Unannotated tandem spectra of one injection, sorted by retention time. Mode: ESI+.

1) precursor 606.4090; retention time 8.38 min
[mass=89.0621 | rel_int=1; mass=133.0884 | rel_int=2; mass=144.0806 | rel_int=1; mass=177.1156 | rel_int=1; mass=333.1985 | rel_int=1; mass=365.1439 | rel_int=1; mass=377.2229 | rel_int=1; mass=603.4551 | rel_int=8; mass=604.4641 | rel_int=3; mass=606.4087 | rel_int=100]

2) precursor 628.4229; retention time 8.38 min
[mass=89.0616 | rel_int=1; mass=133.0884 | rel_int=2; mass=144.0804 | rel_int=1; mass=177.1154 | rel_int=1; mass=283.2685 | rel_int=1; mass=625.4272 | rel_int=3; mass=626.4204 | rel_int=2; mass=626.4788 | rel_int=1; mass=626.9175 | rel_int=1; mass=628.4228 | rel_int=100]

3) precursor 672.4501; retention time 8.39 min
[mass=133.0890 | rel_int=2; mass=144.0796 | rel_int=2; mass=166.0940 | rel_int=2; mass=177.1183 | rel_int=2; mass=606.4096 | rel_int=2; mass=668.9410 | rel_int=1; mass=669.4597 | rel_int=3; mass=669.5309 | rel_int=2; mass=670.4602 | rel_int=4; mass=672.4509 | rel_int=100]

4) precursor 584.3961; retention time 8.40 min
[mass=89.0621 | rel_int=1; mass=133.0880 | rel_int=2; mass=144.0808 | rel_int=1; mass=158.1218 | rel_int=2; mass=177.1164 | rel_int=1; mass=283.2664 | rel_int=1; mass=581.4041 | rel_int=2; mass=581.8840 | rel_int=1; mass=582.3885 | rel_int=1; mass=584.3958 | rel_int=100]

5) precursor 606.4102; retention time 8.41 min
[mass=89.0627 | rel_int=1; mass=133.0889 | rel_int=2; mass=144.0805 | rel_int=1; mass=177.1146 | rel_int=1; mass=365.1448 | rel_int=1; mass=603.4551 | rel_int=14; mass=604.4207 | rel_int=3; mass=604.4578 | rel_int=5; mass=604.5277 | rel_int=1; mass=606.4093 | rel_int=100]

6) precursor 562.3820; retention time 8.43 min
[mass=89.0619 | rel_int=1; mass=133.0882 | rel_int=1; mass=172.1376 | rel_int=1; mass=177.1165 | rel_int=1; mass=515.3236 | rel_int=1; mass=559.1420 | rel_int=1; mass=559.4283 | rel_int=13; mass=560.3744 | rel_int=2; mass=560.4319 | rel_int=5; mass=562.3820 | rel_int=100]

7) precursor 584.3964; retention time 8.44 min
[mass=89.0601 | rel_int=1; mass=133.0889 | rel_int=1; mass=144.0806 | rel_int=1; mass=158.1197 | rel_int=1; mass=166.0945 | rel_int=1; mass=377.2192 | rel_int=1; mass=581.3926 | rel_int=1; mass=581.8903 | rel_int=1; mass=582.3964 | rel_int=2; mass=584.3956 | rel_int=100]

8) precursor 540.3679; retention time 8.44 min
[mass=89.0605 | rel_int=1; mass=133.0896 | rel_int=2; mass=144.0793 | rel_int=2; mass=177.1159 | rel_int=1; mass=537.3610 | rel_int=3; mass=537.4582 | rel_int=1; mass=537.8605 | rel_int=1; mass=538.3604 | rel_int=2; mass=538.4274 | rel_int=1; mass=540.3682 | rel_int=100]

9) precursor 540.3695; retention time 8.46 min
[mass=89.0619 | rel_int=2; mass=133.0871 | rel_int=2; mass=144.0821 | rel_int=1; mass=166.0956 | rel_int=1; mass=177.1145 | rel_int=1; mass=537.3622 | rel_int=2; mass=537.4595 | rel_int=1; mass=538.3670 | rel_int=2; mass=538.4718 | rel_int=3; mass=540.3690 | rel_int=100]

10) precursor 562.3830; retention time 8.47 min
[mass=89.0620 | rel_int=1; mass=144.0806 | rel_int=1; mass=172.1367 | rel_int=1; mass=177.1160 | rel_int=1; mass=515.3188 | rel_int=1; mass=559.4278 | rel_int=3; mass=560.3849 | rel_int=2; mass=560.4387 | rel_int=2; mass=560.8719 | rel_int=1; mass=562.3827 | rel_int=100]

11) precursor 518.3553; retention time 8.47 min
[mass=133.0890 | rel_int=2; mass=144.0799 | rel_int=1; mass=177.1167 | rel_int=1; mass=377.2218 | rel_int=1; mass=475.3305 | rel_int=1; mass=477.3401 | rel_int=2; mass=478.3478 | rel_int=1; mass=515.4033 | rel_int=15; mass=516.4000 | rel_int=5; mass=518.3550 | rel_int=100]

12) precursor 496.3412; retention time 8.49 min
[mass=89.0621 | rel_int=2; mass=477.3446 | rel_int=2; mass=478.4127 | rel_int=7; mass=493.3476 | rel_int=4; mass=493.4294 | rel_int=2; mass=493.4873 | rel_int=5; mass=494.3425 | rel_int=4; mass=494.4478 | rel_int=2; mass=494.4851 | rel_int=3; mass=496.3414 | rel_int=100]

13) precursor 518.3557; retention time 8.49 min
[mass=89.0623 | rel_int=2; mass=209.0847 | rel_int=1; mass=313.2856 | rel_int=1; mass=477.3480 | rel_int=2; mass=515.4043 | rel_int=10; mass=515.8456 | rel_int=1; mass=516.3563 | rel_int=4; mass=516.4073 | rel_int=5; mass=516.4833 | rel_int=1; mass=518.3554 | rel_int=100]

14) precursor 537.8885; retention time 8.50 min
[mass=89.0614 | rel_int=36; mass=133.0892 | rel_int=67; mass=144.0807 | rel_int=45; mass=166.0956 | rel_int=22; mass=177.1149 | rel_int=27; mass=335.2260 | rel_int=32; mass=535.3671 | rel_int=96; mass=535.4105 | rel_int=100; mass=536.3482 | rel_int=53; mass=536.3758 | rel_int=59]

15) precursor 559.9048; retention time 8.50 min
[mass=89.0625 | rel_int=8; mass=133.0891 | rel_int=12; mass=154.1269 | rel_int=31; mass=172.1378 | rel_int=100; mass=173.1387 | rel_int=8; mass=384.2156 | rel_int=10; mass=556.4852 | rel_int=10; mass=557.4115 | rel_int=36; mass=558.3417 | rel_int=10; mass=558.3890 | rel_int=16]

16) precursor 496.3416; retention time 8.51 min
[mass=227.1358 | rel_int=3; mass=313.2794 | rel_int=3; mass=478.4167 | rel_int=11; mass=479.4170 | rel_int=5; mass=493.3335 | rel_int=5; mass=493.4245 | rel_int=5; mass=493.4801 | rel_int=5; mass=494.3479 | rel_int=4; mass=494.4368 | rel_int=7; mass=496.3419 | rel_int=100]

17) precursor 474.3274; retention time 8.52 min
[mass=151.0800 | rel_int=13; mass=205.1283 | rel_int=2; mass=251.0558 | rel_int=2; mass=307.1110 | rel_int=3; mass=337.1150 | rel_int=3; mass=471.3255 | rel_int=6; mass=471.3754 | rel_int=22; mass=472.3183 | rel_int=3; mass=472.3834 | rel_int=14; mass=474.3278 | rel_int=100]

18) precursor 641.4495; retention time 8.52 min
[mass=305.1628 | rel_int=4; mass=325.2065 | rel_int=1; mass=337.1138 | rel_int=2; mass=389.2586 | rel_int=1; mass=637.9215 | rel_int=1; mass=638.4312 | rel_int=4; mass=638.5246 | rel_int=2; mass=638.9216 | rel_int=1; mass=639.4458 | rel_int=5; mass=641.4512 | rel_int=100]

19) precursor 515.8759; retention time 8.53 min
[mass=89.0611 | rel_int=57; mass=110.0990 | rel_int=88; mass=133.0895 | rel_int=39; mass=144.0800 | rel_int=50; mass=166.0980 | rel_int=47; mass=313.2806 | rel_int=46; mass=475.3323 | rel_int=36; mass=496.4633 | rel_int=39; mass=513.3823 | rel_int=100; mass=513.4592 | rel_int=47]

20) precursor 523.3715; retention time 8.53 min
[mass=209.0835 | rel_int=10; mass=211.0983 | rel_int=13; mass=313.2790 | rel_int=8; mass=350.3846 | rel_int=13; mass=351.3930 | rel_int=5; mass=508.4641 | rel_int=5; mass=520.3606 | rel_int=6; mass=520.4565 | rel_int=4; mass=521.3583 | rel_int=59; mass=523.3716 | rel_int=100]

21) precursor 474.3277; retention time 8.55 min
[mass=151.0769 | rel_int=18; mass=191.1134 | rel_int=6; mass=195.1036 | rel_int=10; mass=251.0516 | rel_int=6; mass=306.1323 | rel_int=5; mass=307.1197 | rel_int=9; mass=362.1953 | rel_int=10; mass=471.3742 | rel_int=28; mass=472.3845 | rel_int=16; mass=474.3277 | rel_int=100]

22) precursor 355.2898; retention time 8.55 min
[mass=354.4185 | rel_int=29; mass=355.2904 | rel_int=100; mass=355.4220 | rel_int=8]

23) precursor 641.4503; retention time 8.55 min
[mass=175.1368 | rel_int=1; mass=303.1508 | rel_int=1; mass=305.1643 | rel_int=2; mass=325.2065 | rel_int=1; mass=337.1175 | rel_int=1; mass=638.4298 | rel_int=1; mass=638.5196 | rel_int=1; mass=639.4510 | rel_int=3; mass=639.9300 | rel_int=1; mass=641.4501 | rel_int=100]

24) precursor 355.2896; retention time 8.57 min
[mass=354.3350 | rel_int=4; mass=354.4165 | rel_int=40; mass=355.2903 | rel_int=100; mass=355.4203 | rel_int=14]

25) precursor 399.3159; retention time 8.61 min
[mass=95.0846 | rel_int=4; mass=109.1044 | rel_int=21; mass=339.2292 | rel_int=7; mass=379.3176 | rel_int=5; mass=397.2910 | rel_int=6; mass=397.3354 | rel_int=4; mass=399.3156 | rel_int=100]

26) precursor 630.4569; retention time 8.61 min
[mass=117.0945 | rel_int=26; mass=245.0695 | rel_int=29; mass=313.2054 | rel_int=26; mass=386.3882 | rel_int=44; mass=626.9247 | rel_int=37; mass=627.4467 | rel_int=100; mass=628.3967 | rel_int=32; mass=628.4568 | rel_int=39; mass=628.4999 | rel_int=49; mass=628.5475 | rel_int=65]

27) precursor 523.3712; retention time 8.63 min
[mass=350.3878 | rel_int=21; mass=488.4360 | rel_int=9; mass=506.4445 | rel_int=23; mass=507.4504 | rel_int=11; mass=508.4579 | rel_int=7; mass=520.4536 | rel_int=8; mass=521.2790 | rel_int=6; mass=521.3553 | rel_int=19; mass=521.4415 | rel_int=8; mass=523.3722 | rel_int=100]

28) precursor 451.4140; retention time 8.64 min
[mass=161.1351 | rel_int=2; mass=300.8902 | rel_int=2; mass=430.3377 | rel_int=2; mass=448.3608 | rel_int=2; mass=449.3334 | rel_int=24; mass=449.4143 | rel_int=2; mass=451.4140 | rel_int=100]

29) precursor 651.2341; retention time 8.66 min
[mass=337.1112 | rel_int=100; mass=338.1163 | rel_int=18; mass=648.4360 | rel_int=6; mass=648.9407 | rel_int=4; mass=649.4535 | rel_int=6]

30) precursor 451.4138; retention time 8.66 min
[mass=423.3859 | rel_int=2; mass=430.3390 | rel_int=2; mass=433.4333 | rel_int=2; mass=434.3816 | rel_int=2; mass=448.3473 | rel_int=4; mass=448.3982 | rel_int=3; mass=449.2372 | rel_int=2; mass=449.3335 | rel_int=44; mass=449.4120 | rel_int=4; mass=451.4146 | rel_int=100]

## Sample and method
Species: Homo sapiens
MS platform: impact
Material: Urine
Method: C18 RP-UHPLC, positive mode, Bruker Maxis Impact
Project: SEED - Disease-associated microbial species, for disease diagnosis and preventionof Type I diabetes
